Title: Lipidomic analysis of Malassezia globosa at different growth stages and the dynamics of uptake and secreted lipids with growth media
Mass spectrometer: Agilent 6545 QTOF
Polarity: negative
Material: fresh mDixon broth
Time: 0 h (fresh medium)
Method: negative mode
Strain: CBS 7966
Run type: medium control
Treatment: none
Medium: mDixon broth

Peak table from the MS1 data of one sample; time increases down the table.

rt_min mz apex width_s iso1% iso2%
18.00 313.079 1.2e3 6 - -
18.00 192.015 9.7e2 12 - -
18.01 219.028 1.2e3 5 - -
18.02 190.019 1.8e3 5 - -
18.02 246.065 1.1e3 4 - -
18.02 129.000 9.9e2 3 - -
18.03 246.027 1.0e3 4 - -
18.04 170.833 1.3e3 4 - -
18.04 665.554 1.0e3 6 62 -
18.05 102.005 1.4e3 4 - -
18.05 145.015 1.2e3 3 - -
18.05 462.313 1.2e3 14 - -
18.06 279.031 9.8e2 2 - -
18.06 255.234 9.7e2 3 - -
18.06 173.010 1.2e3 6 - -
18.06 193.012 1.1e3 3 - -
18.09 163.003 1.1e3 3 - -
18.10 249.020 1.2e3 5 - -
18.10 757.540 1.1e3 5 - -
18.11 232.012 2.0e3 1 - -
18.11 503.324 1.2e3 4 - -
18.12 501.308 9.7e2 3 - -
18.13 461.329 1.6e3 4 28 -
18.13 416.326 1.4e3 10 - -
18.13 247.061 1.4e3 7 - -
18.14 754.535 2.7e3 5 - -
18.14 686.550 1.9e3 4 - -
18.14 783.546 1.0e3 8 - -
18.15 201.022 1.4e3 6 - -
18.15 558.331 1.3e3 23 - -
18.16 145.049 1.4e3 5 - -
18.16 123.901 1.1e3 4 - -
18.18 146.012 1.6e3 3 - -
18.18 128.002 1.3e3 2 - -
18.19 218.053 1.1e3 7 - -
18.20 490.311 1.0e3 3 - -
18.21 132.013 1.8e3 4 - -
18.22 461.330 1.3e3 9 - -
18.23 381.233 1.2e3 4 - -
18.24 177.016 9.6e2 11 - -
